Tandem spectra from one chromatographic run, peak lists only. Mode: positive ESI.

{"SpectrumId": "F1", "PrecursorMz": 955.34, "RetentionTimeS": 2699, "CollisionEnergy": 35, "mz": [527.780, 580.029, 610.511, 682.564, 714.477, 719.303, 739.300, 742.436, 743.167, 748.310, 754.177, 754.778, 786.154, 791.926, 811.052, 825.705, 849.228, 857.345, 863.310, 864.646, 884.443, 890.726, 897.083, 912.492, 915.782, 928.550, 930.955, 932.051, 934.789, 936.528, 938.322, 939.129, 940.264, 941.458, 942.333, 943.343], "intensity": [17, 10, 18, 13, 14, 19, 11, 44, 12, 25, 25, 14, 28, 39, 13, 46, 14, 19, 82, 26, 14, 16, 100, 22, 25, 11, 15, 10, 21, 12, 15, 11, 18, 16, 22, 25]}

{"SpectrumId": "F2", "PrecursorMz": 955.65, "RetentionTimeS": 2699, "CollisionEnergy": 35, "mz": [577.002, 604.549, 647.703, 653.525, 676.643, 682.667, 719.353, 725.401, 742.435, 743.157, 748.193, 748.822, 754.322, 786.062, 792.025, 799.514, 819.831, 825.640, 826.283, 847.951, 857.317, 858.020, 863.495, 864.476, 865.215, 884.950, 890.990, 893.369, 897.131, 899.125, 906.244, 915.173, 935.429, 938.300, 942.050, 943.656], "intensity": [12, 7, 11, 7, 10, 11, 25, 33, 54, 13, 24, 8, 62, 33, 59, 8, 17, 54, 9, 7, 54, 7, 100, 18, 13, 8, 13, 7, 68, 12, 16, 9, 10, 16, 8, 16]}

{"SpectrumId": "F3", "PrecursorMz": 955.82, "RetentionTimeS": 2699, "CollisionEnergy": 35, "mz": [610.883, 647.480, 653.575, 682.758, 709.712, 719.281, 725.336, 742.658, 743.621, 748.286, 754.356, 780.075, 785.865, 786.542, 792.109, 813.744, 820.026, 825.766, 845.357, 851.204, 857.394, 858.184, 863.431, 864.654, 885.029, 891.176, 897.202, 898.273, 899.142, 915.586, 929.732, 931.089, 932.082, 935.393, 942.150, 943.446], "intensity": [8, 9, 17, 15, 8, 24, 45, 69, 9, 26, 53, 19, 30, 22, 80, 11, 18, 64, 11, 8, 33, 12, 100, 26, 9, 15, 52, 8, 13, 12, 11, 9, 8, 16, 18, 26]}

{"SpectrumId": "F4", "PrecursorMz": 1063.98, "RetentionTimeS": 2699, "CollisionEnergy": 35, "mz": [535.299, 612.894, 663.791, 695.326, 749.646, 750.496, 755.404, 804.483, 837.493, 865.766, 878.914, 879.865, 973.628, 976.564, 1000.643, 1004.925, 1017.952, 1024.114, 1032.773, 1033.684, 1044.771], "intensity": [22, 11, 100, 13, 29, 48, 24, 47, 18, 14, 67, 27, 30, 27, 29, 13, 27, 37, 11, 10, 44]}

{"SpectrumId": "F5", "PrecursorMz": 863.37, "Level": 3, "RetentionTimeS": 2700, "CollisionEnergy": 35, "mz": [272.456, 447.518, 475.602, 585.426, 733.870, 734.822, 754.152, 784.338, 808.945, 819.334, 842.582], "intensity": [14, 19, 21, 23, 24, 24, 63, 32, 44, 30, 100]}

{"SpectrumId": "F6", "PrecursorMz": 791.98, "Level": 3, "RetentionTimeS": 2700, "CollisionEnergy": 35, "mz": [261.130, 451.423, 662.977, 677.879, 700.075, 710.824, 742.736, 766.729, 776.559, 777.750], "intensity": [12, 10, 8, 22, 41, 11, 55, 22, 100, 7]}

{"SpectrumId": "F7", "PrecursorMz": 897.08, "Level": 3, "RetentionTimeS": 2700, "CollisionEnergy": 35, "mz": [705.647], "intensity": [100]}

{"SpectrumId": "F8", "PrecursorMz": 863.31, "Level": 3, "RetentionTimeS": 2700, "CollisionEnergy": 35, "mz": [286.047, 612.435, 770.319, 844.121], "intensity": [25, 100, 43, 56]}

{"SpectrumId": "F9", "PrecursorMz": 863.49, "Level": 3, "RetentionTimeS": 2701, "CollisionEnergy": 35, "mz": [332.386, 342.420, 421.409, 585.118, 593.098, 615.529, 646.503, 648.468, 690.768, 694.032, 714.556, 741.533, 770.519, 771.510, 776.545, 785.122, 792.525, 793.523, 794.552, 798.618, 809.114, 814.553, 838.291, 843.980, 845.416, 848.402, 851.715], "intensity": [5, 24, 6, 24, 29, 11, 5, 15, 21, 6, 39, 18, 50, 15, 11, 22, 21, 10, 10, 70, 16, 13, 31, 11, 100, 13, 5]}

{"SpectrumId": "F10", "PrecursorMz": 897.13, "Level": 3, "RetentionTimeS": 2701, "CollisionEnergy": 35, "mz": [323.334, 326.221, 374.786, 385.751, 489.292, 658.971, 663.839, 678.373, 690.220, 742.554, 771.502, 782.495, 816.574, 826.739, 843.934, 857.259, 863.557, 871.657, 881.864], "intensity": [30, 22, 30, 31, 23, 23, 24, 44, 28, 71, 12, 8, 24, 7, 21, 100, 19, 17, 64]}

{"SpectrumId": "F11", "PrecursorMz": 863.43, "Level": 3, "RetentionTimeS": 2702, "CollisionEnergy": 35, "mz": [231.899, 327.456, 389.280, 430.992, 506.217, 544.386, 551.320, 579.701, 609.862, 616.171, 630.248, 690.626, 714.684, 734.050, 737.629, 742.663, 750.041, 759.341, 771.062, 777.759, 781.914, 783.287, 815.568, 817.119, 819.521, 820.567, 822.771, 837.776, 848.269, 851.881, 853.792], "intensity": [5, 7, 4, 28, 5, 8, 5, 22, 12, 40, 15, 20, 17, 13, 15, 24, 12, 16, 25, 35, 41, 20, 88, 9, 100, 53, 15, 10, 14, 83, 38]}

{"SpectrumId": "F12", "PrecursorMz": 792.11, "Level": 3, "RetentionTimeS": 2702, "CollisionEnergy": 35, "mz": [245.115, 438.687, 561.965, 568.089, 644.812, 668.230, 686.564, 714.517, 719.400, 742.467, 748.692, 759.510, 764.507, 774.497, 776.570, 778.358, 779.627, 781.001, 782.826, 783.454], "intensity": [44, 7, 33, 14, 10, 19, 16, 100, 61, 34, 8, 54, 52, 59, 45, 19, 22, 38, 7, 18]}

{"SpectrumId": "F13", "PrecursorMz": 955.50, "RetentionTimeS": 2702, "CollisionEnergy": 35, "mz": [610.544, 653.487, 671.282, 682.483, 719.360, 725.448, 739.749, 742.401, 748.448, 754.443, 775.318, 779.770, 786.094, 792.015, 801.622, 819.670, 825.634, 835.353, 857.312, 858.185, 863.419, 864.766, 868.206, 874.043, 891.478, 896.968, 897.657, 899.339, 900.169, 907.451, 914.939, 915.737, 929.214, 934.026, 935.089, 938.660], "intensity": [12, 18, 13, 16, 20, 13, 32, 95, 51, 84, 10, 12, 82, 38, 12, 17, 45, 10, 34, 11, 100, 27, 15, 12, 12, 84, 14, 21, 13, 17, 19, 17, 12, 14, 11, 35]}

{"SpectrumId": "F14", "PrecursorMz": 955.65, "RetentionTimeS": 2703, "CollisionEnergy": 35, "mz": [580.152, 610.636, 647.795, 653.613, 682.216, 683.004, 719.389, 725.291, 742.419, 743.178, 748.515, 754.377, 782.610, 786.077, 792.170, 793.294, 819.626, 825.751, 857.252, 863.265, 863.960, 864.812, 885.045, 897.035, 897.731, 899.372, 912.452, 915.404, 916.594, 934.250, 935.133, 935.962, 938.277, 938.944, 942.313, 944.202], "intensity": [12, 11, 11, 11, 9, 16, 13, 43, 34, 18, 31, 62, 8, 37, 100, 8, 19, 61, 32, 76, 17, 38, 11, 58, 29, 18, 16, 12, 11, 10, 13, 11, 13, 11, 14, 17]}

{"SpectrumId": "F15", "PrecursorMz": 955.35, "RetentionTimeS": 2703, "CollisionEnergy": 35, "mz": [293.331, 405.444, 474.410, 580.951, 609.446, 652.496, 674.539, 708.819, 709.519, 726.506, 730.104, 755.679, 761.618, 806.513, 821.667, 823.065, 843.655, 849.983, 851.529, 855.080, 857.581, 867.688, 868.482, 873.845, 875.049, 891.522, 892.532, 893.826, 897.309, 907.708, 910.617, 912.897, 914.450, 920.585, 936.712, 937.707], "intensity": [22, 20, 29, 10, 7, 8, 16, 9, 8, 10, 25, 9, 9, 7, 21, 32, 40, 71, 7, 30, 36, 19, 17, 18, 8, 6, 22, 14, 31, 35, 12, 68, 46, 6, 100, 44]}

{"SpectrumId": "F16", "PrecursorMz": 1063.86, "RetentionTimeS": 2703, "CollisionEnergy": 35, "mz": [327.232, 407.928, 596.392, 645.377, 734.121, 820.467, 837.369, 854.995, 865.247, 866.739, 889.500, 892.724, 934.743, 935.659, 968.650, 970.929, 974.171, 982.457, 990.307, 993.452, 994.254, 998.698, 1004.417, 1011.580, 1014.094, 1032.521, 1045.817], "intensity": [23, 14, 10, 11, 5, 23, 22, 28, 12, 22, 24, 50, 26, 18, 53, 6, 79, 40, 53, 100, 19, 28, 36, 4, 53, 23, 19]}

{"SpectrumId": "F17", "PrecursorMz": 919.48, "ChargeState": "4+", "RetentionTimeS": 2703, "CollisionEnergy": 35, "mz": [640.456, 641.578, 727.675, 787.409, 788.411, 790.204, 809.393, 810.074, 818.500, 819.147, 865.696, 874.179, 875.116, 882.698, 886.482, 945.136, 946.811, 955.754, 964.258, 1011.285, 1020.465, 1021.159, 1102.133, 1102.861, 1134.148, 1157.856, 1166.368, 1923.639, 1926.441, 1948.332, 1951.440, 1953.382, 1961.101, 1964.767, 1973.898, 1998.957], "intensity": [100, 45, 11, 30, 16, 24, 24, 10, 48, 16, 16, 24, 6, 31, 7, 6, 8, 7, 74, 7, 30, 13, 24, 12, 16, 8, 21, 10, 7, 6, 6, 21, 16, 15, 6, 12]}

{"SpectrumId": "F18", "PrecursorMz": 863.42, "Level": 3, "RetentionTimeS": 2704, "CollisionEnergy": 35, "mz": [476.849, 491.644, 617.555, 633.095, 714.719, 785.941, 812.032, 818.067, 845.561, 851.619], "intensity": [9, 11, 26, 6, 18, 65, 59, 32, 82, 100]}

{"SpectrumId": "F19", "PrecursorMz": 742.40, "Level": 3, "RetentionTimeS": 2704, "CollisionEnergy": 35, "mz": [262.944, 498.448, 533.943, 545.794, 571.456, 572.071, 620.897, 661.218, 676.468, 677.826, 678.690, 696.822, 709.288, 714.750, 733.664], "intensity": [23, 26, 25, 45, 21, 9, 39, 91, 55, 81, 100, 9, 17, 31, 21]}

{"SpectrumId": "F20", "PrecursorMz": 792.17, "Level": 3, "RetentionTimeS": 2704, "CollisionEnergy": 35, "mz": [317.776, 498.435, 533.046, 585.395, 610.420, 620.059, 654.129, 699.190, 714.549, 742.530, 761.167, 763.278, 780.378], "intensity": [9, 13, 25, 21, 35, 61, 38, 77, 12, 81, 9, 34, 100]}

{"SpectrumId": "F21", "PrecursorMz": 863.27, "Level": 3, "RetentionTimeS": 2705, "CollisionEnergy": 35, "mz": [355.948, 394.274, 498.942, 713.904, 741.140, 786.631, 842.578, 848.211, 851.692], "intensity": [35, 69, 30, 43, 51, 60, 31, 75, 100]}

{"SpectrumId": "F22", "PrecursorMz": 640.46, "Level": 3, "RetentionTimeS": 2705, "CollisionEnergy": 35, "mz": [212.181, 226.174, 241.442, 285.281, 295.469, 297.490, 305.100, 315.211, 323.271, 324.306, 363.090, 380.445, 382.920, 392.413, 394.222, 410.161, 411.350, 412.438, 428.472, 446.497, 463.382, 474.173, 479.196, 481.458, 482.433, 491.315, 492.375, 509.439, 510.482, 525.548, 527.550, 543.500, 553.543, 594.377, 622.557, 623.546], "intensity": [12, 11, 3, 3, 5, 3, 5, 17, 39, 4, 3, 6, 3, 10, 15, 26, 4, 12, 5, 19, 11, 3, 43, 61, 10, 98, 14, 100, 14, 4, 31, 45, 4, 4, 74, 10]}

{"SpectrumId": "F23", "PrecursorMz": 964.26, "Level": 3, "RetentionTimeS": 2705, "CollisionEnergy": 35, "mz": [351.134, 469.525, 547.173, 559.482, 618.576, 626.294, 627.570, 644.515, 645.370, 666.335, 674.487, 709.331, 714.584, 736.867, 743.560, 754.603, 759.428, 781.864, 800.878, 810.104, 818.486, 819.225, 822.415, 851.549, 868.336, 872.378, 889.185, 893.065, 897.944, 898.668, 907.361, 910.902, 943.394, 947.025, 953.725, 955.980], "intensity": [66, 29, 17, 9, 7, 36, 22, 39, 34, 16, 22, 15, 28, 18, 43, 38, 48, 55, 11, 35, 100, 30, 29, 12, 63, 31, 83, 14, 62, 22, 41, 28, 25, 42, 14, 31]}

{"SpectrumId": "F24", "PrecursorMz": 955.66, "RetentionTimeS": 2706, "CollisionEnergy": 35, "mz": [610.573, 647.456, 653.496, 676.484, 678.229, 719.343, 725.382, 742.595, 743.527, 745.325, 748.433, 754.409, 786.061, 791.952, 792.728, 819.978, 825.622, 826.373, 843.610, 857.352, 863.472, 864.443, 865.602, 873.948, 891.187, 897.102, 897.764, 899.176, 916.816, 921.865, 928.923, 934.294, 935.319, 938.851, 940.717, 943.509], "intensity": [19, 17, 14, 15, 12, 14, 58, 64, 22, 11, 20, 100, 54, 60, 15, 19, 64, 14, 10, 55, 88, 30, 15, 14, 24, 85, 16, 21, 17, 20, 11, 20, 12, 47, 11, 15]}

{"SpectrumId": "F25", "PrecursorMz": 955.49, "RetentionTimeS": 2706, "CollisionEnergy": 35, "mz": [604.850, 647.559, 653.502, 676.502, 682.373, 697.592, 713.666, 714.475, 719.152, 725.052, 725.667, 742.575, 747.923, 748.555, 754.262, 755.058, 782.750, 785.780, 786.485, 792.064, 819.679, 825.757, 857.352, 863.356, 864.800, 865.939, 874.217, 895.344, 897.034, 929.263, 932.027, 935.395, 936.281, 940.601, 941.836, 943.795], "intensity": [8, 16, 18, 10, 27, 7, 9, 10, 11, 19, 49, 81, 10, 14, 67, 12, 10, 28, 18, 100, 18, 58, 42, 60, 30, 9, 21, 13, 35, 12, 12, 11, 14, 18, 17, 12]}

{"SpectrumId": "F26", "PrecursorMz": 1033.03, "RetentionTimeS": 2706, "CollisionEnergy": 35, "mz": [355.112, 367.127, 409.417, 478.317, 527.584, 588.613, 589.383, 599.588, 602.439, 638.790, 689.668, 690.663, 696.639, 702.268, 707.802, 708.558, 735.653, 737.431, 769.389, 771.425, 810.063, 834.692, 835.362, 836.655, 854.791, 902.548, 915.565, 933.358, 988.788, 996.635, 997.599, 1003.778, 1004.737, 1014.528, 1015.844, 1016.963], "intensity": [10, 5, 21, 18, 5, 8, 27, 19, 6, 16, 21, 15, 16, 17, 23, 11, 46, 24, 6, 5, 7, 18, 22, 82, 18, 12, 47, 14, 47, 9, 41, 49, 41, 100, 15, 21]}

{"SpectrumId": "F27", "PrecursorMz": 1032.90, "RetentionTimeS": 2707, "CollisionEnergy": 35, "mz": [619.885, 748.491, 773.654, 799.254, 808.385, 820.644, 834.597, 836.424, 837.714, 852.393, 867.851, 883.380, 922.677, 931.441, 933.606, 946.381, 948.400, 953.762, 959.954, 968.314, 970.057, 971.045, 987.964, 988.656, 990.875, 993.464, 996.833, 1004.297, 1005.641, 1011.131, 1013.436, 1014.176, 1014.785, 1016.525, 1018.162, 1020.279], "intensity": [28, 21, 18, 15, 15, 15, 32, 29, 24, 15, 24, 24, 15, 11, 12, 16, 11, 36, 28, 28, 15, 43, 59, 44, 29, 40, 20, 100, 48, 65, 47, 33, 93, 58, 26, 28]}

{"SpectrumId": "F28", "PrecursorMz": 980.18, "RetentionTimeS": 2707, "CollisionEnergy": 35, "mz": [278.317, 341.263, 397.335, 399.296, 431.450, 436.185, 570.490, 583.420, 623.578, 639.119, 653.312, 682.624, 772.691, 781.333, 848.842, 894.067, 901.942, 912.359, 921.707, 927.408, 948.485, 960.208, 961.860, 963.452, 968.656], "intensity": [11, 13, 15, 14, 11, 17, 14, 19, 9, 19, 10, 9, 19, 9, 17, 19, 39, 100, 5, 21, 24, 55, 10, 11, 46]}

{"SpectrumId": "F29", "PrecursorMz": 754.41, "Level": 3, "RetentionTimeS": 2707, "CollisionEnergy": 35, "mz": [552.436, 576.104, 613.829, 637.467, 673.036, 677.306, 678.305, 714.508, 721.624, 742.346], "intensity": [6, 5, 6, 8, 24, 27, 9, 5, 13, 100]}

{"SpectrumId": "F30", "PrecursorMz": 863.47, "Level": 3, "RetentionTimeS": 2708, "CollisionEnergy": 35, "mz": [354.556, 439.915, 475.678, 580.061, 613.496, 677.576, 715.528, 742.175, 779.971, 798.276, 816.260, 841.527, 848.883], "intensity": [22, 58, 15, 91, 28, 100, 79, 34, 36, 50, 27, 20, 20]}

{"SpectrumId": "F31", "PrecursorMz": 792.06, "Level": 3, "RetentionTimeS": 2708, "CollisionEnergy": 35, "mz": [780.115], "intensity": [100]}

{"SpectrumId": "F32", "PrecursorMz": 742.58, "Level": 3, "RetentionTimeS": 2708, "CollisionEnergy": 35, "mz": [404.678, 732.925, 733.675], "intensity": [20, 15, 100]}

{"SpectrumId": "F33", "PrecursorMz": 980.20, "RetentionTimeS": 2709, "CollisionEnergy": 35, "mz": [341.232, 390.268, 556.535, 665.496, 737.533, 747.481, 782.416, 810.708, 833.744, 838.634, 850.782, 867.724, 887.730, 895.840, 945.245, 956.304, 959.122, 962.469, 967.898], "intensity": [5, 14, 27, 28, 13, 29, 10, 18, 14, 31, 14, 95, 15, 44, 100, 80, 14, 38, 24]}

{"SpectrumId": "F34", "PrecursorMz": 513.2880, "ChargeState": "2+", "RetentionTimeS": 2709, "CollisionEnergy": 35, "mz": [198.960, 245.109, 355.267, 373.116, 414.267, 540.459, 583.410, 653.421, 781.498, 827.484], "intensity": [4, 26, 3, 15, 22, 3, 9, 40, 100, 32]}

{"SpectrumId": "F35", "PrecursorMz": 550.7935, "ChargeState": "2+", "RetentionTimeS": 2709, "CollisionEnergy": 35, "mz": [230.173, 235.152, 245.067, 263.012, 365.161, 419.796, 479.242, 484.687, 497.314, 507.185, 594.388, 604.382, 609.465, 741.521, 838.520, 871.458, 872.512], "intensity": [18, 2, 5, 4, 2, 8, 6, 3, 13, 63, 100, 16, 6, 4, 17, 77, 2]}

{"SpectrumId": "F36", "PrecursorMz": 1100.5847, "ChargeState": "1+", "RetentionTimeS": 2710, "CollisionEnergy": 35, "mz": [337.362, 365.283, 577.382, 594.356, 609.464, 627.332, 820.337, 821.487, 838.459, 843.516, 871.454, 968.579, 1001.525, 1083.002, 1083.688], "intensity": [4, 10, 12, 100, 10, 5, 3, 10, 96, 4, 71, 6, 2, 29, 50]}

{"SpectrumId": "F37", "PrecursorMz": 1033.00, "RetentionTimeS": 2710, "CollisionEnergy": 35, "mz": [337.123, 422.276, 463.244, 571.336, 584.554, 622.595, 638.359, 656.261, 671.517, 675.400, 702.706, 703.953, 708.354, 752.627, 757.787, 775.750, 780.069, 786.285, 787.543, 803.826, 818.508, 865.677, 869.783, 883.536, 892.607, 901.863, 902.690, 903.439, 919.225, 933.599, 951.096, 969.406, 971.640, 997.208, 1014.724, 1015.958], "intensity": [13, 15, 9, 9, 22, 10, 16, 24, 36, 17, 11, 25, 16, 16, 41, 10, 22, 11, 43, 30, 27, 43, 15, 44, 13, 73, 13, 21, 17, 24, 100, 19, 9, 10, 86, 58]}

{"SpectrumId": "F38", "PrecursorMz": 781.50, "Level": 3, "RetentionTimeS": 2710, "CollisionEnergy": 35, "mz": [314.252, 341.510, 342.255, 359.386, 413.513, 427.313, 453.230, 455.351, 472.435, 473.322, 488.090, 536.665, 554.292, 555.365, 565.833, 579.595, 582.912, 583.544, 585.441, 608.445, 623.325, 651.220, 654.212, 664.394, 665.460, 666.519, 668.457, 670.464, 681.355, 682.531, 684.441, 735.754, 736.550, 753.538, 763.587, 764.604], "intensity": [3, 5, 10, 3, 5, 9, 3, 27, 3, 4, 3, 4, 7, 3, 5, 4, 4, 46, 3, 3, 4, 15, 3, 7, 7, 3, 3, 12, 3, 100, 5, 3, 11, 89, 10, 89]}

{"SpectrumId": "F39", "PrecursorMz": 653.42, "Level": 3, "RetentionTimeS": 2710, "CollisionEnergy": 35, "mz": [342.304, 359.278, 427.270, 441.240, 455.402, 457.304, 485.607, 526.454, 538.417, 554.438, 608.148, 609.004, 625.539], "intensity": [12, 13, 8, 6, 27, 2, 2, 4, 3, 100, 4, 5, 79]}

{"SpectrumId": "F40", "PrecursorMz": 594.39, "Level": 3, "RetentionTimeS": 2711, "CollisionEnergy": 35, "mz": [182.901, 230.020, 240.188, 251.936, 337.314, 365.301, 440.144, 462.497, 577.419], "intensity": [6, 6, 4, 5, 44, 91, 5, 7, 100]}

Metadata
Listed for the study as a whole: food metagenome, blank sample
MS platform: LTQ-FT (Thermo Fisher Scientific)
Sample: organism: food metagenome; food: Yogurt
Study: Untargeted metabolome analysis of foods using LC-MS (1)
